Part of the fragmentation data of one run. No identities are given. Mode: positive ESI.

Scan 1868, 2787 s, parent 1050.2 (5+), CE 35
m/z & I(rel) \\
611.4 & 861 \\
1016.7 & 487 \\
1025.8 & 407 \\
1031.3 & 481 \\
1032.4 & 899 \\
1033.6 & 869 \\
1168.7 & 999 \\
1203.7 & 444 \\
1212.5 & 636 \\
1250.1 & 654 \\

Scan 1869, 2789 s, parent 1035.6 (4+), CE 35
m/z & I(rel) \\
836.8 & 619 \\
932.6 & 494 \\
951.4 & 479 \\
953.5 & 458 \\
958.9 & 999 \\
1022.3 & 468 \\
1201.1 & 534 \\
1201.7 & 585 \\
1202.6 & 570 \\
1438.1 & 830 \\

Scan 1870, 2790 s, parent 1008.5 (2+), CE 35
m/z & I(rel) \\
758.5 & 328 \\
836.8 & 999 \\
845.5 & 220 \\
932.6 & 577 \\
951.1 & 740 \\
951.8 & 514 \\
971.6 & 504 \\
1045.6 & 613 \\
1084.6 & 267 \\
1201.7 & 522 \\

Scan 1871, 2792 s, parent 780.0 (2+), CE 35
m/z & I(rel) \\
514.4 & 270 \\
551.3 & 226 \\
601.6 & 288 \\
664.5 & 279 \\
666.5 & 259 \\
751.5 & 262 \\
761.4 & 579 \\
762.4 & 999 \\
932.6 & 530 \\
1045.7 & 405 \\

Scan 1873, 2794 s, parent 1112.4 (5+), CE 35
m/z & I(rel) \\
959.3 & 687 \\
1053.4 & 653 \\
1171.8 & 517 \\
1196.7 & 525 \\
1201.9 & 981 \\
1225.0 & 999 \\
1253.6 & 459 \\
1282.0 & 704 \\
1343.7 & 466 \\
1437.7 & 561 \\

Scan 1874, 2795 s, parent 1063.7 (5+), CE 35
m/z & I(rel) \\
959.0 & 316 \\
1004.3 & 372 \\
1008.1 & 365 \\
1045.8 & 433 \\
1046.7 & 341 \\
1157.7 & 999 \\
1196.7 & 462 \\
1201.1 & 529 \\
1202.1 & 318 \\
1259.3 & 352 \\

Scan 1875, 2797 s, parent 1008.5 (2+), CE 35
m/z & I(rel) \\
758.4 & 256 \\
836.7 & 858 \\
845.5 & 231 \\
932.6 & 529 \\
951.3 & 999 \\
971.5 & 426 \\
1045.6 & 498 \\
1084.7 & 262 \\
1201.8 & 479 \\
1202.9 & 225 \\

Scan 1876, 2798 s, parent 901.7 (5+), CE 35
m/z & I(rel) \\
858.7 & 214 \\
870.4 & 285 \\
875.5 & 204 \\
882.2 & 200 \\
961.6 & 177 \\
968.6 & 138 \\
1033.9 & 193 \\
1062.4 & 218 \\
1090.6 & 999 \\
1138.9 & 134 \\

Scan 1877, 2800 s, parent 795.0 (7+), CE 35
m/z & I(rel) \\
758.5 & 648 \\
771.0 & 464 \\
771.9 & 498 \\
780.4 & 999 \\
858.6 & 586 \\
878.4 & 578 \\
900.4 & 523 \\
904.1 & 669 \\
926.4 & 714 \\
968.5 & 558 \\

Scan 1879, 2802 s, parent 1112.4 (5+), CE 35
m/z & I(rel) \\
959.2 & 746 \\
1053.2 & 809 \\
1196.8 & 419 \\
1201.6 & 702 \\
1225.0 & 999 \\
1253.6 & 419 \\
1281.6 & 394 \\
1343.6 & 446 \\
1437.7 & 405 \\
1438.6 & 412 \\

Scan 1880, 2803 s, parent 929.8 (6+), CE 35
m/z & I(rel) \\
758.5 & 603 \\
858.6 & 528 \\
903.6 & 734 \\
907.0 & 917 \\
960.9 & 545 \\
1133.5 & 523 \\
1138.4 & 675 \\
1144.3 & 631 \\
1200.9 & 536 \\
1205.3 & 999 \\

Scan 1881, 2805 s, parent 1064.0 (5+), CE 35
m/z & I(rel) \\
959.0 & 373 \\
1034.0 & 796 \\
1041.6 & 393 \\
1045.7 & 739 \\
1050.6 & 368 \\
1129.5 & 615 \\
1157.9 & 999 \\
1179.5 & 459 \\
1201.4 & 950 \\
1251.1 & 373 \\

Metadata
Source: Homo sapiens
Instrument: Thermo LTQ XL
Preparation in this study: Sweat pooled, frozen, lyophilized; SDS-PAGE in 2 gels (175 ug peptides or 2 ug protein), slices excised, in-gel digested, reversed-phase nanoLC-MS/MS (Easy-Spray PepMap) on LTQ XL.
Material: sweat
Method: gel loaded with 2ug_Protein
Fraction: gel slice B
Treatment: exercise on treadmill
Sample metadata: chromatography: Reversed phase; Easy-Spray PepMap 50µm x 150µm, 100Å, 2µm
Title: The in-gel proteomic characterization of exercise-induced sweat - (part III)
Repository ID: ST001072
